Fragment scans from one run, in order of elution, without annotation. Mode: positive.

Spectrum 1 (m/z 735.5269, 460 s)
strong (>30%): 735.5277
weak (<5%): 337.1071 615.4349 616.4385 732.5007 733.4062 733.5146

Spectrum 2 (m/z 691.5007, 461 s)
strong (>30%): 691.5007
weak (<5%): 227.1275 337.1036 631.4147 670.3746 688.4198 688.4744 689.4246 689.4827

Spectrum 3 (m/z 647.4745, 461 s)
strong (>30%): 647.4733
medium (5-30%): 337.1054
weak (<5%): 483.3423 531.2534 561.2668 579.2936 644.3956 644.4501 645.4058 645.4578

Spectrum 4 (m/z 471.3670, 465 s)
strong (>30%): 471.3676
medium (5-30%): 453.3387 454.3451
weak (<5%): 187.1132 205.1547 383.3300 425.3438 426.3492 435.3248 469.3680

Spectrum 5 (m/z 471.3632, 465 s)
strong (>30%): 471.3667
medium (5-30%): 383.3339 425.3434 453.3381 454.3411
weak (<5%): 95.0870 384.3369 426.3458 435.3252 469.3514

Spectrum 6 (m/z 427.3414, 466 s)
strong (>30%): 427.3414
medium (5-30%): 151.0745 179.0696 197.0803 225.0769
weak (<5%): 125.0963 145.0995 207.0668 381.3493 425.3427

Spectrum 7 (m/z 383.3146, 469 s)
strong (>30%): 383.3135
medium (5-30%): 381.3310
weak (<5%): 111.0364 129.0471 130.0517 347.2928 363.3224 365.2996

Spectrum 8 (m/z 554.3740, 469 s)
strong (>30%): 554.3748
medium (5-30%): 517.3318
weak (<5%): 89.0567 249.1155 518.3329 519.3199 551.3785 551.8640 552.3264 552.3763

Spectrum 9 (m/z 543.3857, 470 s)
strong (>30%): 117.0895 337.1044 389.2492 447.2905 505.3382 541.3680
medium (5-30%): 313.1989 506.3438 507.3291 540.3544

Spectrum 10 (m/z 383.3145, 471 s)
strong (>30%): 383.3144
medium (5-30%): 129.0453 381.3320
weak (<5%): 111.0367 127.0317 145.0404 347.2901 363.3207

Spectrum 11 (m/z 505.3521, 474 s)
strong (>30%): 505.3520
medium (5-30%): 502.3817 503.3828
weak (<5%): 81.0687 337.1624 377.1952 439.3494 503.3311

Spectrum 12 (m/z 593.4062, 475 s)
strong (>30%): 593.4052
medium (5-30%): 411.3616 591.3894
weak (<5%): 152.0675 311.2950 412.3639 429.3781 590.3911 590.8911 591.3401

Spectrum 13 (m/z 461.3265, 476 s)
strong (>30%): 461.3250
medium (5-30%): 458.3528
weak (<5%): 107.0850 175.1474 197.1326 293.1350 343.2195 422.3448 459.3101 459.3560

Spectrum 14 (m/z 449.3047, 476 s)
strong (>30%): 449.3038
medium (5-30%): 109.1017 192.1080 362.2600 363.2715 410.3488 447.3052

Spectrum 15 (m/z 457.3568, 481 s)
strong (>30%): 457.3542
weak (<5%): 107.0837 109.0992 133.1006 137.1300 187.1470 251.1627 421.3528 439.3564 455.3287

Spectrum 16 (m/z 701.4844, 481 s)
strong (>30%): 701.4843
medium (5-30%): 699.4692
weak (<5%): 697.9676 698.4479

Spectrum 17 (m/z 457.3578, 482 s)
strong (>30%): 457.3535
medium (5-30%): 133.1015 177.1636
weak (<5%): 109.1008 187.1452 189.1622 251.1657 369.3159 439.3232 455.3399

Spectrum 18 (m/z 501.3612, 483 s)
strong (>30%): 501.3605
medium (5-30%): 499.3407
weak (<5%): 176.9965 483.3494 499.3004

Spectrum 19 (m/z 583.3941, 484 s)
strong (>30%): 583.3952
weak (<5%): 125.0928 217.1240 433.1353 581.3864

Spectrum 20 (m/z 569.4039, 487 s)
strong (>30%): 569.4046
medium (5-30%): 567.3862
weak (<5%): 255.1566 368.3480 530.3068 567.3201

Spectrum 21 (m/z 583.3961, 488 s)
strong (>30%): 180.9881 262.9957 583.3915
medium (5-30%): 181.9951 216.9865 235.0005 244.9860 263.9983 264.9981 319.0607

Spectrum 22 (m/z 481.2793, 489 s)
strong (>30%): 481.2775
medium (5-30%): 425.2121
weak (<5%): 161.1304 479.3481

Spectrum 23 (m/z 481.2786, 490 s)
strong (>30%): 481.2789
medium (5-30%): 425.2223 479.3228
weak (<5%): 426.2220 443.3098

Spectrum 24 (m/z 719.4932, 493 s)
strong (>30%): 719.4963
medium (5-30%): 337.1088 716.4194 716.4797 716.9563 717.4761
weak (<5%): 338.1045

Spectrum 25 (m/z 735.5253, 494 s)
strong (>30%): 735.5279
medium (5-30%): 732.4810 733.4535 733.4990
weak (<5%): 731.9346 732.4443 732.5392

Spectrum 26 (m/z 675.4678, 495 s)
strong (>30%): 672.4356 672.9388 675.4673
medium (5-30%): 337.1028 365.1394 673.3911 673.4472 673.9401
weak (<5%): 300.8230

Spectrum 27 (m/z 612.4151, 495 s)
strong (>30%): 612.4132
medium (5-30%): 283.2603 609.3428 610.3487
weak (<5%): 167.0690 269.1361 284.2655 317.1724 561.2463 609.4166

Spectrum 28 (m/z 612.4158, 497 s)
strong (>30%): 612.4142
medium (5-30%): 609.3376 610.3442
weak (<5%): 265.1219 269.1351 283.2651 315.0983 317.1706 417.2392 609.4069

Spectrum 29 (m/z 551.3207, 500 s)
strong (>30%): 551.3207
medium (5-30%): 449.2539 477.2477
weak (<5%): 450.2545 451.2683 452.2701 478.2507 495.2557 519.3058 549.3030

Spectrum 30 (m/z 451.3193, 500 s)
strong (>30%): 451.3195
medium (5-30%): 165.0901 435.3281 449.3199

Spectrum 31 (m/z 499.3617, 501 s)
strong (>30%): 499.3618
medium (5-30%): 497.3271 497.3802
weak (<5%): 455.3484

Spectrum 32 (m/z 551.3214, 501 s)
strong (>30%): 551.3206
medium (5-30%): 449.2546 451.2685 477.2469 495.2559
weak (<5%): 450.2568 452.2731 478.2520 519.3071 549.3068

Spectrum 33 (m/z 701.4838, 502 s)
strong (>30%): 701.4839
weak (<5%): 697.9253 698.4747 699.4384 699.5002

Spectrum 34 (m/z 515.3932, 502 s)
strong (>30%): 515.3940
medium (5-30%): 477.3371 495.3472 513.3528
weak (<5%): 256.2640 309.2788 475.3255 478.3408 496.3548

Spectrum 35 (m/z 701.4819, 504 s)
strong (>30%): 701.4846
medium (5-30%): 306.2788 365.1293 698.4514 699.4652 699.9467

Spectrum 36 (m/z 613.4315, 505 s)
strong (>30%): 613.4310
medium (5-30%): 611.4078 611.9101
weak (<5%): 317.1755 365.1439 610.3496 611.3538

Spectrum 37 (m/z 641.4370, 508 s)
strong (>30%): 641.4365
weak (<5%): 305.1558 325.2024 638.4670 639.3866 639.4662

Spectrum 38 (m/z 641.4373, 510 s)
strong (>30%): 641.4371
weak (<5%): 305.1580 638.4360 638.9245 639.3812 639.4218

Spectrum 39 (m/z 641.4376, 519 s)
strong (>30%): 641.4366
medium (5-30%): 151.0925 305.1526 325.1952 338.1140 429.3348 638.6174 639.3065 639.3671 639.4703

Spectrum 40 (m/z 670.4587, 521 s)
strong (>30%): 670.4573
weak (<5%): 337.1019 667.0802 667.4309 667.5180 668.4231 668.5098

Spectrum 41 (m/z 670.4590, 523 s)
strong (>30%): 670.4595
weak (<5%): 244.8486 365.1472 667.0751 667.4346 667.5131 667.9184 668.3851 668.4199 668.5087

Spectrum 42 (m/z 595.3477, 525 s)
strong (>30%): 595.3484
medium (5-30%): 539.2866
weak (<5%): 142.9446 465.2107 483.2160 493.2847 517.3243 540.2910 592.4266 593.3792

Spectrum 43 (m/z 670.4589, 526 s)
strong (>30%): 670.4584
weak (<5%): 407.2046 408.2126 499.2403 543.2277 617.3099 667.0806 667.4169 667.5130 667.7567

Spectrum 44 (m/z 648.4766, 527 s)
strong (>30%): 337.1053
medium (5-30%): 87.0430 99.0794 117.0902 157.1220 175.1319 278.9890 459.3270 645.4868 646.4922

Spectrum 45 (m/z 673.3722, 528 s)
strong (>30%): 670.4570 670.9603 671.4614
medium (5-30%): 407.2049 673.3729

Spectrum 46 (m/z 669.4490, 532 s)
strong (>30%): 669.4472
medium (5-30%): 666.7435 667.0799 667.4357 667.5008
weak (<5%): 197.0058 215.0168 311.2932 666.4852

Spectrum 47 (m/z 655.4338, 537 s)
strong (>30%): 655.4321
medium (5-30%): 337.1049 338.1055 632.4356 633.4425 653.4393 653.4697
weak (<5%): 620.4056 620.9134 652.5066

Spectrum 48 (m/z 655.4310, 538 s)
strong (>30%): 655.4344
medium (5-30%): 337.1066 338.1091 632.4408 652.4215 653.4383

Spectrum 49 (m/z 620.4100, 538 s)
strong (>30%): 477.9895 540.0070
medium (5-30%): 331.9539 393.9707 413.9781 415.9725 455.9890 475.9960 541.0095 558.0173

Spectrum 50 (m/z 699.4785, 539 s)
strong (>30%): 699.4787
weak (<5%): 438.2875 697.4553

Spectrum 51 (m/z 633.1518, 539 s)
strong (>30%): 633.1509
weak (<5%): 223.0640 333.2038 355.0737 356.0687 357.0666 598.4008 630.4087 630.4617 631.4418

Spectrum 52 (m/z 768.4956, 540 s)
strong (>30%): 768.4951
weak (<5%): 117.0880 133.0819 137.1049 765.5163 766.5157

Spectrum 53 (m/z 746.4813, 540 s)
strong (>30%): 746.4821
weak (<5%): 633.1444 743.4888 743.5262 744.5186

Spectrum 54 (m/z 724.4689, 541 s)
strong (>30%): 724.4692
weak (<5%): 184.8901 291.2340 423.3611 593.3262 599.4354 621.3182 622.3292 721.4424 721.4808

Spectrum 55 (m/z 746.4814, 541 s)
strong (>30%): 746.4830
weak (<5%): 133.0862 743.4703 743.5165

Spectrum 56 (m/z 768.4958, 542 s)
strong (>30%): 768.4951
medium (5-30%): 599.4317
weak (<5%): 337.1037 342.7726 447.3063 455.3518 765.5303 766.5107

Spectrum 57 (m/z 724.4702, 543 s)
strong (>30%): 724.4682
weak (<5%): 133.0854 337.1087 600.4346 621.3213 622.3237 721.4897 721.5267 722.4797 722.8001

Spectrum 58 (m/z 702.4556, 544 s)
strong (>30%): 698.9714 699.4771 699.9807 702.4564
medium (5-30%): 700.4858
weak (<5%): 184.0738 337.1009 365.1394 698.4866 699.4124

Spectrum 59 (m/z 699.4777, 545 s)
strong (>30%): 699.4768
medium (5-30%): 696.4702 697.4457
weak (<5%): 409.7703 438.2817

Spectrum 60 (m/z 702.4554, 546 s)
strong (>30%): 702.4538
medium (5-30%): 698.9740 699.4797 699.9799 700.4736
weak (<5%): 184.0755 337.1006 365.1317

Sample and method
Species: Homo sapiens
Mass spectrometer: maXis
Method: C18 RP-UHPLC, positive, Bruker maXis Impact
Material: rectal swab
Clinical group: pregnant
Treatment: before probiotic supplement
Study: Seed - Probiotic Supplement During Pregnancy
